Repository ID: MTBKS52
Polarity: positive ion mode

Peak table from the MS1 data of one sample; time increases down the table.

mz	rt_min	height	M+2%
524.503	14.55	2.0e1	-
482.471	14.55	1.9e1	-
154.964	14.56	1.2e1	-
182.959	14.57	4.5e1	-
604.561	14.57	2.4e1	-
452.423	14.57	1.7e1	-
137.966	14.57	9.1e0	-
183.955	14.57	8.5e0	-
223.987	14.58	4.0e1	-
466.256	14.58	2.5e1	-
636.631	14.58	2.0e1	-
573.481	14.58	9.1e0	-
145.954	14.59	2.8e1	-
548.506	14.59	2.1e1	-
443.333	14.59	1.7e1	-
623.619	14.59	1.0e1	-
245.876	14.60	3.5e1	-
594.579	14.60	2.7e1	-
509.485	14.60	1.4e1	-
506.460	14.60	3.0e1	-
589.535	14.60	1.3e1	-
539.530	14.60	1.2e1	-
513.520	14.60	9.1e0	-
538.518	14.61	2.3e1	-
142.986	14.62	2.1e1	-
165.994	14.62	1.5e1	-
570.485	14.62	8.8e0	-
468.443	14.63	2.2e1	-
636.641	14.63	2.1e1	-
117.957	14.63	1.2e1	-
604.564	14.64	2.4e1	-
496.479	14.64	2.3e1	-
662.662	14.64	1.7e1	-
144.986	14.64	1.6e1	-
154.967	14.64	1.2e1	-
494.476	14.65	2.9e1	-
644.594	14.65	1.7e1	-
146.978	14.65	1.4e1	-
547.495	14.65	1.3e1	-
256.260	14.65	6.0e1	-
580.574	14.65	2.9e1	-
141.981	14.66	4.1e1	-
532.478	14.66	2.8e1	-
602.541	14.66	2.3e1	-
481.451	14.66	1.8e1	-
413.270	14.66	1.6e1	-
158.963	14.66	1.3e1	-
466.263	14.66	1.2e1	-
615.549	14.66	8.1e0	-
145.958	14.67	2.7e1	-
245.881	14.67	2.1e1	-
355.275	14.67	1.8e1	-
113.960	14.67	1.6e1	-
535.497	14.67	1.5e1	-
482.453	14.68	3.6e1	-
519.471	14.68	1.1e1	-
659.606	14.68	7.9e0	-
552.535	14.69	3.0e1	-
606.581	14.69	2.9e1	-
141.956	14.69	2.1e1	-
586.510	14.69	1.4e1	-
286.903	14.69	1.4e1	-
659.277	14.70	4.4e1	-
497.497	14.70	1.4e1	-
638.657	14.70	1.4e1	-
611.612	14.70	1.1e1	-
223.983	14.71	3.8e1	-
567.554	14.71	1.8e1	-
516.441	14.71	1.4e1	-
485.490	14.71	1.3e1	-
443.324	14.71	1.1e1	-
313.263	14.72	4.7e1	-
622.617	14.72	2.6e1	-
607.584	14.72	1.9e1	-
662.661	14.72	1.7e1	-
140.994	14.73	5.3e1	-
157.083	14.73	3.3e1	-
505.255	14.73	2.5e1	-
596.606	14.73	1.8e1	-
635.628	14.73	1.7e1	-
311.254	14.73	1.5e1	-
464.423	14.73	1.4e1	-
566.552	14.74	3.7e1	-
546.485	14.74	3.1e1	-
590.557	14.74	3.0e1	-
616.571	14.74	2.3e1	-
165.988	14.74	1.6e1	-
578.566	14.75	3.4e1	-
484.474	14.75	2.2e1	-
624.626	14.75	2.0e1	-
539.188	14.75	1.7e1	-
494.463	14.76	4.5e1	-
522.490	14.76	3.8e1	-
576.541	14.76	3.0e1	-
518.474	14.76	2.9e1	-
498.504	14.76	2.0e1	-
609.595	14.76	1.6e1	-
589.536	14.76	1.2e1	-
145.950	14.76	3.5e1	-
142.985	14.76	1.9e1	-
137.964	14.76	1.4e1	-
483.456	14.76	1.2e1	-
538.519	14.77	3.1e1	-
100.009	14.77	2.4e1	-
660.635	14.77	2.1e1	-
600.551	14.77	1.7e1	-
542.554	14.77	1.3e1	-
625.624	14.77	1.2e1	-
646.608	14.78	2.4e1	-
630.588	14.78	2.1e1	-
117.957	14.78	1.4e1	-
496.472	14.79	3.6e1	-
223.986	14.79	3.4e1	-
587.529	14.79	9.1e0	-
562.522	14.80	3.3e1	-
672.637	14.80	1.9e1	-
165.986	14.80	1.8e1	-
619.593	14.80	1.7e1	-
447.242	14.80	1.7e1	-
291.883	14.80	1.0e1	-
614.556	14.81	1.9e1	-
516.451	14.81	1.8e1	-
664.670	14.81	1.5e1	-
589.552	14.81	1.3e1	-
283.236	14.81	8.5e0	-
182.961	14.82	5.8e1	-
510.492	14.82	4.4e1	-
518.462	14.82	2.7e1	-
623.613	14.82	2.3e1	-
456.456	14.82	2.0e1	-
508.271	14.82	2.0e1	-
511.488	14.82	1.7e1	-
146.977	14.82	1.4e1	-
493.434	14.82	1.3e1	-
670.601	14.82	1.0e1	-
142.991	14.83	2.6e1	-
617.569	14.83	1.1e1	-
566.546	14.84	3.8e1	-
618.583	14.84	3.7e1	-
512.504	14.84	2.7e1	-
662.634	14.84	2.0e1	-
521.482	14.84	2.0e1	-
464.420	14.84	1.6e1	-
576.545	14.85	3.2e1	-
564.537	14.85	3.2e1	-
624.641	14.85	2.6e1	-
442.433	14.85	1.7e1	-
100.006	14.85	1.7e1	-
506.459	14.86	4.8e1	-
578.559	14.87	3.4e1	-
594.579	14.87	3.0e1	-
648.627	14.87	2.9e1	-
651.638	14.87	1.7e1	-
101.008	14.87	1.5e1	-
137.959	14.87	1.5e1	-
701.661	14.87	8.1e0	-
504.446	14.87	2.7e1	-
470.464	14.87	2.4e1	-
551.530	14.87	2.2e1	-
154.968	14.87	1.8e1	-
690.671	14.87	1.8e1	-
569.577	14.87	1.6e1	-
157.083	14.88	2.7e1	-
595.588	14.88	2.0e1	-
158.959	14.88	1.7e1	-
633.596	14.88	1.3e1	-
684.626	14.88	1.1e1	-
585.533	14.88	9.1e0	-
480.447	14.89	4.4e1	-
566.552	14.89	4.4e1	-
548.504	14.89	4.2e1	-
492.449	14.89	3.2e1	-
558.493	14.89	2.3e1	-
572.495	14.89	2.1e1	-
598.513	14.89	1.8e1	-
496.485	14.90	4.7e1	-
532.481	14.90	4.7e1	-
514.525	14.90	1.7e1	-
615.558	14.90	1.6e1	-
286.901	14.90	1.5e1	-
730.516	14.90	1.4e1	-
491.427	14.90	7.8e0	-
606.581	14.91	4.2e1	-
660.623	14.91	2.8e1	-
553.546	14.91	1.8e1	-
688.644	14.91	1.6e1	-
145.954	14.92	3.6e1	-
526.519	14.92	3.4e1	-
636.622	14.92	3.2e1	-
610.617	14.92	2.6e1	-
484.470	14.92	2.4e1	-
630.580	14.92	2.2e1	-
466.419	14.92	2.0e1	-
576.532	14.93	3.9e1	-
635.628	14.93	2.2e1	-
591.545	14.93	2.1e1	-
490.426	14.93	1.9e1	-
428.408	14.93	1.1e1	-
284.907	14.93	3.5e1	-
606.594	14.94	3.3e1	-
